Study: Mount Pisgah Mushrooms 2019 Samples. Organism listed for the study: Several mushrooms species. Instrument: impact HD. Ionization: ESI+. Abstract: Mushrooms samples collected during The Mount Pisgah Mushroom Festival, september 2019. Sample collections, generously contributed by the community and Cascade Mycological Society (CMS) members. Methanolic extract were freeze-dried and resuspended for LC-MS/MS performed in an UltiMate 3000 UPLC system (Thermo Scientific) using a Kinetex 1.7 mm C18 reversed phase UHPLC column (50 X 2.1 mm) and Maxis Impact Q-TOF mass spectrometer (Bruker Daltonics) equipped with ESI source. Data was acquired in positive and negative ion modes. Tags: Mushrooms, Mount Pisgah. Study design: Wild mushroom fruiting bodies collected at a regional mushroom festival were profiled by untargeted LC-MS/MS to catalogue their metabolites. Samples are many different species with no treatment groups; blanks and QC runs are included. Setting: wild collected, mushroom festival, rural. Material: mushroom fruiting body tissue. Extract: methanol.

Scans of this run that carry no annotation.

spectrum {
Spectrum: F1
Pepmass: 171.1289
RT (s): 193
171.1291 = 20 / 169.0296 = 8 / 115.0282 = 6 / 94.0131 = 11
89.0424 = 29 / 83.0570 = 18 / 73.0174 = 5 / 72.0136 = 100
}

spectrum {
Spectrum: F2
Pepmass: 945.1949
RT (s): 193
482.1122 = 12 / 481.1088 = 33 / 465.0786 = 18 / 450.0859 = 23
449.0828 = 73 / 447.0652 = 6 / 432.0721 = 7 / 431.0693 = 25
407.0684 = 10 / 389.0607 = 7 / 381.0535 = 6 / 366.0612 = 15
365.0566 = 65 / 355.0745 = 8 / 340.0804 = 19 / 339.0774 = 100
337.0607 = 17 / 287.0439 = 8 / 245.0301 = 20 / 175.0187 = 16
163.0177 = 7 / 121.0031 = 15
}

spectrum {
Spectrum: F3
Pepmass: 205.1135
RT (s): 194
203.0489 = 8 / 158.1007 = 5 / 155.0393 = 12 / 145.0430 = 6
144.0583 = 10 / 143.0505 = 7 / 142.0556 = 9 / 141.0481 = 23
129.0415 = 23 / 128.0381 = 100 / 127.0310 = 11 / 118.0393 = 6
115.0288 = 21 / 105.0423 = 6 / 103.0256 = 5 / 102.0159 = 6
101.0094 = 7 / 91.0241 = 11 / 74.9932 = 5
}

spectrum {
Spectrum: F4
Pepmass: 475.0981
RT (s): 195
415.0754 = 7 / 391.0734 = 10 / 366.0970 = 10 / 365.0927 = 40
364.0825 = 11 / 363.0773 = 39 / 345.0664 = 6 / 335.0821 = 16
295.1757 = 25 / 271.0101 = 7 / 246.0337 = 6 / 245.0298 = 28
227.0175 = 20 / 203.0162 = 15 / 189.0358 = 34 / 177.0348 = 20
175.0187 = 20 / 171.0249 = 6 / 148.0256 = 10 / 147.0217 = 100
136.9996 = 9 / 119.0238 = 7
}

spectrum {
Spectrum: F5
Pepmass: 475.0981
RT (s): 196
391.0752 = 10 / 369.0675 = 6 / 366.0972 = 10 / 365.0936 = 34
364.0817 = 8 / 363.0786 = 37 / 345.0662 = 7 / 337.0631 = 7
335.0812 = 12 / 295.1758 = 14 / 245.0293 = 31 / 243.0498 = 7
227.0176 = 20 / 203.0163 = 18 / 189.0355 = 31 / 177.0348 = 17
175.0191 = 25 / 163.0171 = 7 / 148.0235 = 11 / 147.0215 = 100
136.9997 = 15 / 119.0235 = 9
}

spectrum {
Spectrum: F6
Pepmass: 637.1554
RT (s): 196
517.1100 = 17 / 499.0962 = 7 / 487.0986 = 13 / 475.0981 = 11
415.0765 = 9 / 392.0769 = 15 / 391.0733 = 60 / 389.0951 = 8
366.0973 = 25 / 365.0931 = 100 / 364.0806 = 15 / 363.0783 = 54
335.0818 = 16 / 245.0289 = 26 / 203.0160 = 11 / 189.0363 = 28
177.0353 = 7 / 176.9982 = 8 / 175.0191 = 33 / 152.9963 = 7
148.0252 = 7 / 147.0217 = 89
}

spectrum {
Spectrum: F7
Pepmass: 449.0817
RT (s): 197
389.0584 = 17 / 365.0570 = 30 / 363.0776 = 8 / 340.0799 = 16
339.0764 = 76 / 338.0646 = 23 / 337.0611 = 100 / 309.0648 = 19
287.0427 = 10 / 281.0684 = 13 / 271.0106 = 7 / 246.0332 = 8
245.0294 = 52 / 229.0336 = 9 / 227.0178 = 32 / 203.0163 = 34
177.0347 = 30 / 175.0190 = 46 / 163.0180 = 42 / 147.0218 = 12
137.0001 = 8 / 121.0035 = 75
}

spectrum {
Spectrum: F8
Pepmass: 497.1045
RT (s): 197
447.0646 = 7 / 405.0508 = 10 / 382.0538 = 7 / 381.0522 = 22
355.0716 = 36 / 354.0602 = 22 / 353.0576 = 100 / 339.0743 = 8
337.0584 = 8 / 335.0454 = 7 / 325.0603 = 16 / 297.0640 = 20
295.1761 = 11 / 287.0392 = 7 / 245.0297 = 21 / 227.0176 = 12
203.0167 = 18 / 179.0142 = 18 / 177.0326 = 11 / 175.0187 = 56
147.0212 = 10 / 137.0001 = 59
}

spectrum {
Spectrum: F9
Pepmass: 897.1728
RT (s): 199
451.0877 = 5 / 450.0850 = 28 / 449.0817 = 100 / 432.0737 = 7
431.0707 = 27 / 408.0734 = 7 / 407.0696 = 25 / 389.0583 = 10
366.0608 = 4 / 365.0577 = 20 / 363.0784 = 3 / 340.0804 = 7
339.0770 = 33 / 337.0610 = 5 / 287.0429 = 9 / 271.0102 = 3
246.0330 = 4 / 245.0299 = 30 / 227.0178 = 4 / 175.0190 = 3
163.0183 = 5 / 121.0035 = 8
}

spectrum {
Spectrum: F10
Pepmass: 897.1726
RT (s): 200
451.0880 = 5 / 450.0851 = 28 / 449.0816 = 100 / 432.0746 = 5
431.0705 = 21 / 408.0728 = 6 / 407.0699 = 22 / 389.0583 = 9
366.0610 = 3 / 365.0573 = 14 / 340.0802 = 5 / 339.0770 = 26
337.0613 = 3 / 287.0429 = 7 / 246.0329 = 3 / 245.0296 = 23
163.0180 = 4 / 121.0034 = 5
}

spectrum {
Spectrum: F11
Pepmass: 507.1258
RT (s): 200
391.0724 = 9 / 366.0974 = 17 / 365.0935 = 85 / 364.0804 = 8
363.0780 = 36 / 339.0771 = 6 / 335.0820 = 13 / 255.0510 = 7
245.0296 = 15 / 243.0502 = 5 / 227.0187 = 7 / 204.0188 = 4
203.0154 = 28 / 190.0397 = 5 / 189.0361 = 30 / 177.0347 = 10
175.0187 = 22 / 163.0179 = 5 / 148.0250 = 8 / 147.0217 = 100
137.0005 = 8 / 119.0241 = 5
}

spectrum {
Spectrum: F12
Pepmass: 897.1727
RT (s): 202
451.0875 = 5 / 450.0850 = 27 / 449.0815 = 100 / 432.0749 = 5
431.0705 = 22 / 408.0732 = 5 / 407.0695 = 23 / 389.0585 = 8
366.0610 = 4 / 365.0574 = 16 / 340.0798 = 5 / 339.0768 = 28
337.0612 = 4 / 287.0428 = 7 / 246.0331 = 3 / 245.0299 = 24
227.0177 = 3 / 163.0183 = 4 / 121.0033 = 6
}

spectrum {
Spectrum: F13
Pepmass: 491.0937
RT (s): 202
431.0713 = 11 / 408.0726 = 7 / 407.0691 = 24 / 389.0582 = 8
382.0931 = 13 / 381.0893 = 58 / 380.0771 = 14 / 379.0738 = 57
363.0776 = 15 / 351.0773 = 16 / 345.0669 = 13 / 287.0429 = 8
245.0297 = 39 / 227.0179 = 20 / 205.0317 = 34 / 203.0165 = 15
177.0350 = 23 / 175.0192 = 26 / 164.0223 = 12 / 163.0180 = 100
147.0215 = 9 / 137.0000 = 10
}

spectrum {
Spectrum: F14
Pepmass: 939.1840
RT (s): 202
492.0965 = 27 / 491.0934 = 100 / 474.0858 = 8 / 473.0827 = 30
450.0837 = 22 / 449.0818 = 91 / 432.0739 = 6 / 431.0718 = 26
408.0699 = 6 / 407.0689 = 30 / 389.0580 = 6 / 381.0890 = 24
365.0594 = 11 / 363.0775 = 10 / 339.0764 = 20 / 287.0444 = 10
269.0293 = 6 / 246.0344 = 7 / 245.0295 = 41 / 205.0325 = 8
163.0184 = 18 / 121.0034 = 6
}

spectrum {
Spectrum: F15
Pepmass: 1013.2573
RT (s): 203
508.1278 = 7 / 507.1247 = 19 / 503.0919 = 4 / 476.1023 = 9
475.0983 = 30 / 457.0876 = 9 / 392.0771 = 6 / 391.0742 = 25
367.1004 = 4 / 366.0970 = 23 / 365.0937 = 100 / 363.0792 = 5
245.0303 = 5 / 189.0361 = 3 / 175.0188 = 4 / 147.0217 = 16
}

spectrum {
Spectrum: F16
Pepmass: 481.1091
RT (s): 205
431.0696 = 5 / 389.0578 = 8 / 366.0609 = 5 / 365.0570 = 21
363.0775 = 5 / 340.0796 = 7 / 339.0760 = 34 / 338.0645 = 22
337.0610 = 100 / 309.0649 = 20 / 287.0425 = 6 / 281.0682 = 18
245.0296 = 19 / 227.0177 = 12 / 203.0159 = 15 / 177.0341 = 7
176.0226 = 7 / 175.0189 = 50 / 163.0180 = 21 / 147.0215 = 13
136.9999 = 5 / 121.0035 = 44
}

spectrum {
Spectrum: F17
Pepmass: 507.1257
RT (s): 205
457.0865 = 6 / 415.0750 = 8 / 391.0737 = 20 / 366.0968 = 20
365.0932 = 77 / 364.0814 = 16 / 363.0780 = 68 / 345.0663 = 8
336.0842 = 6 / 335.0815 = 25 / 307.0842 = 7 / 287.0418 = 6
269.0307 = 7 / 245.0295 = 24 / 227.0180 = 12 / 203.0162 = 19
189.0358 = 34 / 177.0350 = 12 / 175.0189 = 37 / 148.0251 = 10
147.0216 = 100 / 136.9996 = 8
}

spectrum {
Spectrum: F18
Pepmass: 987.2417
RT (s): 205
507.1250 = 32 / 504.0964 = 24 / 503.0928 = 48 / 482.1136 = 19
481.1075 = 64 / 475.0987 = 47 / 471.0635 = 24 / 457.0884 = 15
450.0842 = 25 / 449.0807 = 97 / 431.0701 = 33 / 391.0732 = 53
366.0945 = 17 / 366.0617 = 21 / 365.0932 = 72 / 365.0572 = 100
363.0789 = 19 / 339.0763 = 51 / 337.0621 = 22 / 245.0306 = 25
175.0186 = 27 / 147.0209 = 18
}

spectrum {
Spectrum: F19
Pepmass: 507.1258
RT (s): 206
407.0699 = 13 / 391.0733 = 20 / 381.0880 = 32 / 379.0736 = 18
366.0966 = 17 / 365.0931 = 56 / 364.0805 = 20 / 363.0780 = 84
335.0820 = 30 / 307.0864 = 10 / 287.0430 = 12 / 269.0303 = 11
245.0297 = 45 / 227.0178 = 18 / 205.0325 = 12 / 203.0167 = 19
189.0357 = 39 / 177.0346 = 18 / 175.0190 = 52 / 163.0181 = 38
147.0215 = 100 / 137.0001 = 11
}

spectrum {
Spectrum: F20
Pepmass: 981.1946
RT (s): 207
493.0996 = 6 / 492.0969 = 29 / 491.0933 = 100 / 474.0854 = 4
473.0826 = 13 / 450.0852 = 3 / 449.0815 = 11 / 431.0703 = 5
407.0699 = 7 / 382.0928 = 4 / 381.0893 = 16 / 287.0425 = 4
245.0296 = 13 / 205.0319 = 4 / 163.0179 = 9
}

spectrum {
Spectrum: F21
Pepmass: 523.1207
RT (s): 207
473.0831 = 8 / 431.0697 = 11 / 408.0735 = 9 / 407.0690 = 30
382.0924 = 12 / 381.0883 = 54 / 380.0764 = 27 / 379.0734 = 100
352.0814 = 9 / 351.0782 = 30 / 287.0422 = 9 / 245.0294 = 28
227.0169 = 12 / 205.0316 = 35 / 203.0163 = 10 / 187.0203 = 8
177.0347 = 12 / 175.0190 = 54 / 164.0221 = 11 / 163.0182 = 85
147.0218 = 15 / 137.0007 = 10
}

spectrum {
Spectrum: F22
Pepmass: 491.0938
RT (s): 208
431.0709 = 7 / 407.0699 = 12 / 382.0912 = 10 / 381.0889 = 42
380.0767 = 12 / 379.0735 = 47 / 351.0775 = 15 / 323.0816 = 6
287.0430 = 6 / 245.0296 = 31 / 227.0180 = 18 / 205.0320 = 31
203.0163 = 18 / 199.0201 = 6 / 187.0198 = 6 / 177.0348 = 22
175.0189 = 23 / 164.0218 = 10 / 163.0180 = 100 / 147.0219 = 6
145.0058 = 6 / 137.0003 = 8
}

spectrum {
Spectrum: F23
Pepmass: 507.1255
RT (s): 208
457.0872 = 8 / 415.0744 = 8 / 391.0742 = 24 / 366.0962 = 18
365.0930 = 65 / 364.0812 = 22 / 363.0775 = 90 / 345.0667 = 10
336.0850 = 7 / 335.0814 = 31 / 307.0850 = 9 / 269.0310 = 9
245.0293 = 29 / 227.0176 = 14 / 203.0161 = 16 / 189.0357 = 38
177.0344 = 14 / 175.0189 = 50 / 163.0177 = 9 / 148.0251 = 10
147.0217 = 100 / 137.0002 = 10
}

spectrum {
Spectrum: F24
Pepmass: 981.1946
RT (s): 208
529.1069 = 6 / 493.0989 = 5 / 492.0974 = 25 / 491.0934 = 100
475.0985 = 17 / 473.0792 = 13 / 471.0628 = 6 / 449.0803 = 18
407.0683 = 11 / 391.0762 = 9 / 382.0944 = 5 / 381.0887 = 24
365.0916 = 8 / 363.0800 = 6 / 339.0748 = 6 / 287.0421 = 6
246.0327 = 5 / 245.0302 = 24 / 205.0312 = 6 / 175.0175 = 5
163.0177 = 15 / 147.0216 = 7
}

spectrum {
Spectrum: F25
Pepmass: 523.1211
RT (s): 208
473.0830 = 12 / 431.0706 = 11 / 407.0695 = 27 / 381.0883 = 47
380.0760 = 17 / 379.0727 = 100 / 365.0940 = 10 / 363.0772 = 13
352.0795 = 10 / 351.0768 = 35 / 271.0124 = 11 / 269.0313 = 11
245.0290 = 32 / 227.0180 = 15 / 205.0315 = 30 / 203.0164 = 13
177.0348 = 15 / 175.0186 = 57 / 164.0220 = 14 / 163.0178 = 93
147.0216 = 31 / 137.0005 = 14
}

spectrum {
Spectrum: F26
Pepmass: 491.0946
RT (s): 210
407.0694 = 22 / 391.0733 = 13 / 382.0925 = 16 / 381.0883 = 61
380.0748 = 11 / 379.0735 = 53 / 365.0936 = 25 / 363.0770 = 27
351.0752 = 15 / 335.0808 = 11 / 287.0409 = 10 / 246.0322 = 10
245.0303 = 57 / 227.0189 = 32 / 205.0320 = 32 / 203.0173 = 24
189.0355 = 18 / 177.0337 = 29 / 175.0182 = 37 / 163.0181 = 100
147.0216 = 46 / 137.0002 = 12
}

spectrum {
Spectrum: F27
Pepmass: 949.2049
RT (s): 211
477.1038 = 5 / 476.1017 = 29 / 475.0982 = 100 / 458.0906 = 6
457.0871 = 20 / 434.0906 = 6 / 433.0864 = 22 / 415.0750 = 8
391.0744 = 11 / 366.0973 = 5 / 365.0938 = 23 / 363.0782 = 4
287.0431 = 5 / 245.0299 = 20 / 189.0356 = 7 / 147.0217 = 13
}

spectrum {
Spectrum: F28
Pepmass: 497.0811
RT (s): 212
497.0805 = 100 / 494.0740 = 2 / 456.0733 = 5 / 455.0691 = 12
387.0731 = 5 / 365.0927 = 7 / 363.0759 = 4 / 337.0161 = 2
319.0021 = 2 / 309.0274 = 3 / 287.0444 = 2 / 275.0240 = 2
267.0129 = 8 / 245.0302 = 3 / 243.0502 = 2 / 211.0188 = 4
203.0170 = 3 / 189.0355 = 6 / 177.0334 = 3 / 148.0255 = 3
147.0208 = 22 / 119.0247 = 2
}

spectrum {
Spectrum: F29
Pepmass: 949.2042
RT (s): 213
477.1041 = 5 / 476.1015 = 30 / 475.0981 = 100 / 458.0907 = 4
457.0874 = 17 / 434.0897 = 5 / 433.0865 = 17 / 415.0751 = 6
391.0742 = 9 / 366.0970 = 4 / 365.0939 = 19 / 287.0428 = 4
245.0298 = 15 / 189.0358 = 5 / 147.0217 = 11
}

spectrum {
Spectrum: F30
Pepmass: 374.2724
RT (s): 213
374.2712 = 35 / 356.2649 = 3 / 227.1952 = 3 / 202.1032 = 8
189.0913 = 14 / 188.0879 = 100 / 170.1337 = 4 / 158.1331 = 4
157.1210 = 5 / 156.1167 = 52 / 132.0301 = 6 / 131.0254 = 66
103.0275 = 4
}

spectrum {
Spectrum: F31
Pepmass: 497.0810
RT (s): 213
497.0805 = 100 / 494.0730 = 3 / 487.0654 = 3 / 456.0727 = 3
455.0692 = 11 / 387.0760 = 5 / 379.0259 = 3 / 366.0964 = 3
365.0932 = 13 / 363.0787 = 4 / 361.0156 = 5 / 343.0021 = 4
287.0435 = 4 / 267.0131 = 6 / 245.0295 = 6 / 243.0499 = 3
211.0194 = 4 / 203.0152 = 3 / 189.0357 = 9 / 175.0189 = 3
148.0253 = 4 / 147.0219 = 28
}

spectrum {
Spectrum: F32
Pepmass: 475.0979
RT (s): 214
415.0747 = 10 / 391.0737 = 16 / 366.0966 = 14 / 365.0932 = 56
364.0812 = 15 / 363.0779 = 58 / 345.0670 = 6 / 335.0816 = 20
307.0852 = 7 / 287.0428 = 6 / 255.0511 = 6 / 246.0329 = 6
245.0295 = 37 / 227.0177 = 23 / 203.0162 = 16 / 189.0360 = 38
177.0345 = 24 / 175.0189 = 27 / 148.0251 = 10 / 147.0216 = 100
137.0002 = 9 / 119.0241 = 7
}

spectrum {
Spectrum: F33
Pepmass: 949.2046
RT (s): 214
477.1038 = 6 / 476.1017 = 29 / 475.0981 = 100 / 458.0904 = 5
457.0872 = 18 / 434.0905 = 5 / 433.0862 = 18 / 415.0742 = 7
391.0747 = 12 / 366.0977 = 6 / 365.0935 = 24 / 363.0769 = 4
287.0431 = 5 / 246.0326 = 3 / 245.0299 = 20 / 189.0359 = 6
147.0218 = 14
}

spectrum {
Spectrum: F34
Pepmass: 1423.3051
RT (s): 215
477.1036 = 6 / 476.1021 = 26 / 475.0983 = 100 / 457.0872 = 7
433.0846 = 5 / 407.2445 = 8 / 406.2417 = 20 / 365.0934 = 4
245.0306 = 3
}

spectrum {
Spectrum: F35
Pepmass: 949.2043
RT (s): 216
477.1041 = 6 / 476.1019 = 30 / 475.0983 = 100 / 458.0907 = 4
457.0875 = 14 / 434.0903 = 4 / 433.0866 = 15 / 415.0755 = 5
391.0745 = 10 / 366.0977 = 4 / 365.0938 = 21 / 287.0429 = 4
245.0298 = 16 / 189.0360 = 5 / 147.0218 = 10
}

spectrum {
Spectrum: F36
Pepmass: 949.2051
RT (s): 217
477.1042 = 5 / 476.1016 = 29 / 475.0982 = 100 / 458.0909 = 4
457.0875 = 15 / 434.0895 = 4 / 433.0864 = 16 / 415.0749 = 6
391.0749 = 11 / 366.0977 = 5 / 365.0941 = 23 / 363.0785 = 3
287.0429 = 4 / 245.0299 = 18 / 189.0360 = 6 / 147.0217 = 12
}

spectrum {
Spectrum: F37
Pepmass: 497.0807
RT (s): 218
497.0804 = 100 / 456.0706 = 3 / 455.0688 = 16 / 405.0061 = 2
387.0779 = 8 / 379.0323 = 3 / 374.2347 = 2 / 366.0974 = 3
365.0930 = 7 / 363.0795 = 3 / 361.0164 = 3 / 343.0052 = 2
324.9905 = 2 / 309.0256 = 2 / 267.0133 = 8 / 245.0289 = 4
211.0188 = 6 / 203.0151 = 3 / 189.0354 = 5 / 175.0194 = 2
148.0257 = 3 / 147.0217 = 19
}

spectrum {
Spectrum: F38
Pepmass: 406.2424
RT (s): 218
406.2422 = 21 / 389.2171 = 3 / 259.1671 = 3 / 202.1051 = 11
189.0915 = 14 / 188.0881 = 100 / 187.1039 = 4 / 132.0286 = 7
131.0252 = 72 / 103.0273 = 5
}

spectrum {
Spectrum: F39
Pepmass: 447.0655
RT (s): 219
405.0554 = 5 / 383.0591 = 4 / 382.0558 = 20 / 381.0533 = 100
365.0935 = 4 / 365.0569 = 6 / 364.0436 = 9 / 363.0403 = 45
339.0761 = 14 / 337.0607 = 26 / 317.0349 = 4 / 309.0648 = 4
307.0482 = 10 / 281.0685 = 3 / 245.0300 = 7 / 227.0170 = 7
203.0156 = 5 / 177.0348 = 6 / 175.0190 = 12 / 163.0170 = 11
147.0227 = 10 / 121.0035 = 19
}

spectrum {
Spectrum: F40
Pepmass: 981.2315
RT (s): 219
593.1039 = 19 / 508.1294 = 25 / 507.1269 = 81 / 497.0773 = 26
476.1032 = 26 / 475.0992 = 100 / 457.0862 = 30 / 433.0850 = 12
415.0730 = 11 / 392.0795 = 24 / 391.0736 = 82 / 389.0947 = 10
366.0981 = 14 / 365.0935 = 72 / 365.0597 = 15 / 363.0789 = 28
287.0424 = 17 / 245.0289 = 23 / 203.0174 = 8 / 189.0359 = 19
175.0189 = 20 / 147.0212 = 42
}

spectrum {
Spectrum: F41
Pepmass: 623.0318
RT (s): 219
623.0314 = 100 / 558.0140 = 25 / 541.0068 = 8 / 540.0048 = 86
477.9846 = 30 / 475.9899 = 16 / 457.9772 = 4 / 455.9824 = 14
415.9660 = 10 / 413.9703 = 11 / 393.9629 = 18 / 353.9477 = 4
351.9514 = 7 / 331.9449 = 7 / 289.9318 = 4 / 147.0205 = 4
}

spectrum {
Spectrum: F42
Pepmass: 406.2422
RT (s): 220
406.2415 = 21 / 389.2159 = 3 / 259.1660 = 3 / 202.1051 = 11
189.0914 = 14 / 188.0881 = 100 / 187.1035 = 3 / 132.0287 = 7
131.0251 = 72 / 103.0273 = 6
}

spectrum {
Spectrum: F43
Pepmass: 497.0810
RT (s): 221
497.0806 = 100 / 456.0728 = 3 / 455.0662 = 10 / 397.0475 = 9
387.0805 = 9 / 366.0932 = 3 / 365.0941 = 5 / 356.0790 = 3
353.0553 = 4 / 351.2429 = 3 / 349.1308 = 3 / 309.0204 = 4
278.1598 = 3 / 267.0134 = 7 / 245.0314 = 3 / 229.1275 = 5
211.0186 = 6 / 189.0369 = 4 / 163.0192 = 4 / 154.9892 = 3
147.0226 = 16 / 121.0013 = 4
}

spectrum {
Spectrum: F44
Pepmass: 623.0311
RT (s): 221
623.0316 = 100 / 558.0142 = 27 / 541.0074 = 7 / 540.0037 = 88
477.9846 = 30 / 475.9888 = 17 / 457.9793 = 5 / 455.9824 = 15
415.9665 = 10 / 413.9720 = 10 / 393.9619 = 16 / 351.9505 = 5
331.9438 = 9 / 295.2159 = 4 / 289.9292 = 6
}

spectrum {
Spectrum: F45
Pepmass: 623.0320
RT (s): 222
623.0315 = 100 / 558.0143 = 28 / 541.0059 = 8 / 540.0033 = 85
477.9848 = 29 / 475.9905 = 17 / 455.9814 = 18 / 415.9670 = 12
413.9709 = 9 / 393.9635 = 15 / 351.9517 = 5 / 331.9432 = 9
289.9316 = 8
}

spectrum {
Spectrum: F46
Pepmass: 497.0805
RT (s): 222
497.0799 = 100 / 479.2579 = 5 / 456.0771 = 7 / 455.0680 = 11
421.0536 = 4 / 398.0555 = 4 / 397.0493 = 15 / 387.0762 = 4
379.0357 = 10 / 366.0950 = 6 / 353.0616 = 4 / 267.0184 = 6
246.0300 = 4 / 245.0323 = 7 / 229.1263 = 6 / 211.0158 = 4
203.0188 = 12 / 163.0184 = 5 / 154.9901 = 5 / 148.0248 = 6
147.0214 = 20 / 136.9979 = 5
}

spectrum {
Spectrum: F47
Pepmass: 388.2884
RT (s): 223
388.2877 = 30 / 371.2621 = 4 / 370.2770 = 4 / 202.1050 = 6
189.0913 = 13 / 188.0881 = 100 / 184.1502 = 9 / 171.1369 = 5
170.1336 = 45 / 132.0285 = 7 / 131.0252 = 64 / 113.0700 = 5
112.0862 = 3 / 103.0272 = 5
}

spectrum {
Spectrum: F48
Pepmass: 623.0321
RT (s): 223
623.0311 = 100 / 558.0153 = 27 / 541.0083 = 7 / 540.0040 = 87
477.9854 = 31 / 475.9901 = 16 / 457.9784 = 5 / 455.9829 = 13
415.9664 = 9 / 413.9693 = 10 / 393.9632 = 15 / 353.9467 = 5
351.9508 = 5 / 331.9448 = 6 / 290.9145 = 4 / 289.9294 = 5
269.9259 = 4
}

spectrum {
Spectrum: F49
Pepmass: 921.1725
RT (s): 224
595.1144 = 8 / 594.1125 = 34 / 593.1080 = 100 / 568.0950 = 6
567.0914 = 27 / 475.0970 = 4 / 407.0693 = 4 / 405.0554 = 3
365.0956 = 4 / 365.0567 = 5 / 339.0745 = 4 / 337.0635 = 3
329.0566 = 4 / 245.0309 = 4 / 147.0214 = 5 / 121.0025 = 4
}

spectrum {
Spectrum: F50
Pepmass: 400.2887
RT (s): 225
400.2892 = 58 / 383.2625 = 8 / 382.2782 = 5 / 259.1663 = 4
253.2144 = 3 / 202.1048 = 11 / 196.1513 = 8 / 189.0915 = 14
188.0882 = 100 / 183.1380 = 11 / 182.1346 = 85 / 181.1508 = 3
154.1009 = 4 / 132.0286 = 7 / 131.0251 = 60 / 125.0713 = 4
103.0272 = 4 / 98.0322 = 5
}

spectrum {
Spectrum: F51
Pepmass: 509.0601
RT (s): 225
425.0390 = 20 / 408.0726 = 34 / 400.0584 = 17 / 399.0536 = 66
398.0446 = 16 / 397.0399 = 72 / 390.0605 = 17 / 365.0915 = 27
364.0802 = 18 / 363.0784 = 37 / 269.1622 = 16 / 245.0289 = 66
227.0189 = 37 / 222.9995 = 40 / 203.0159 = 31 / 182.9826 = 27
181.9884 = 18 / 180.9853 = 100 / 177.0349 = 29 / 175.0189 = 72
147.0219 = 55 / 136.9999 = 24
}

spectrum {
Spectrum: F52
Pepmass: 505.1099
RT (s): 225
471.0642 = 15 / 431.0684 = 13 / 408.0724 = 32 / 407.0702 = 100
399.0539 = 11 / 397.0411 = 13 / 390.0622 = 9 / 389.0581 = 52
371.0466 = 23 / 365.0944 = 18 / 363.0781 = 24 / 345.0670 = 19
333.0678 = 8 / 245.0286 = 14 / 227.0185 = 8 / 203.0157 = 9
189.0359 = 12 / 180.9859 = 24 / 177.0345 = 11 / 175.0193 = 15
147.0216 = 27 / 137.0007 = 11
}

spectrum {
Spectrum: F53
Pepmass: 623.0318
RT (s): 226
623.0314 = 100 / 558.0155 = 26 / 541.0037 = 9 / 540.0038 = 82
477.9852 = 35 / 475.9895 = 15 / 457.9799 = 6 / 455.9825 = 18
415.9671 = 8 / 413.9718 = 12 / 393.9637 = 17 / 353.9474 = 4
351.9504 = 5 / 331.9449 = 8 / 289.9321 = 5
}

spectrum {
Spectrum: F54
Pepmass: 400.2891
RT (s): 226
400.2883 = 29 / 383.2634 = 4 / 382.2766 = 3 / 202.1053 = 4
196.1511 = 8 / 189.0913 = 15 / 188.0881 = 100 / 183.1379 = 4
182.1345 = 29 / 132.0286 = 5 / 131.0251 = 59 / 103.0273 = 4
}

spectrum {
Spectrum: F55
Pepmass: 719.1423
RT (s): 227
719.1417 = 28 / 591.1276 = 13 / 392.0779 = 12 / 391.0738 = 48
389.0947 = 12 / 366.0961 = 22 / 365.0949 = 73 / 363.0779 = 50
335.0850 = 11 / 311.0428 = 19 / 287.0428 = 12 / 271.0099 = 23
269.0301 = 19 / 245.0296 = 60 / 243.0492 = 10 / 231.0481 = 25
227.0173 = 12 / 203.0164 = 13 / 189.0355 = 31 / 177.0367 = 12
175.0192 = 40 / 147.0213 = 100
}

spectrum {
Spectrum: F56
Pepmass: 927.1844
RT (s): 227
877.1521 = 4 / 569.0955 = 8 / 568.0950 = 35 / 567.0910 = 100
471.0668 = 4 / 408.0743 = 3 / 407.0688 = 12 / 406.0565 = 3
405.0537 = 12 / 366.0598 = 3 / 365.0560 = 13 / 339.0768 = 10
337.0618 = 8 / 329.0549 = 8 / 268.9944 = 3 / 245.0293 = 8
175.0177 = 3 / 121.0033 = 6
}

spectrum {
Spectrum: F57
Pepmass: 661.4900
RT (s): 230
296.2184 = 6 / 295.2148 = 30 / 278.2065 = 10 / 277.2034 = 47
259.1918 = 5 / 249.2061 = 4 / 213.1314 = 7 / 195.1196 = 17
189.0932 = 4 / 174.1004 = 7 / 173.0971 = 63 / 171.0811 = 7
156.0884 = 11 / 155.0850 = 100 / 151.0895 = 3 / 149.1097 = 6
137.0728 = 3 / 135.0934 = 4 / 125.0715 = 4 / 109.0750 = 15
}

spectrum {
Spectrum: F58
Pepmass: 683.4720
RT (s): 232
622.0263 = 8 / 354.2243 = 24 / 353.2206 = 100 / 351.2076 = 10
}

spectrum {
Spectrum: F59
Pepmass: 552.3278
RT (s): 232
552.3265 = 12 / 534.3165 = 6 / 452.2348 = 4 / 185.0570 = 7
184.0541 = 100 / 124.9753 = 4 / 104.0801 = 23 / 86.0675 = 4
}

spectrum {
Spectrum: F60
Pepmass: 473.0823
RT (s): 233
471.0648 = 8 / 431.0694 = 10 / 408.0711 = 30 / 407.0692 = 100
391.0734 = 8 / 390.0620 = 21 / 389.0575 = 65 / 372.0489 = 9
371.0468 = 38 / 365.0919 = 30 / 363.0767 = 24 / 361.0626 = 8
345.0661 = 24 / 335.0815 = 8 / 333.0656 = 10 / 245.0294 = 15
227.0180 = 11 / 189.0359 = 20 / 177.0337 = 9 / 175.0186 = 11
147.0214 = 64 / 136.9996 = 11
}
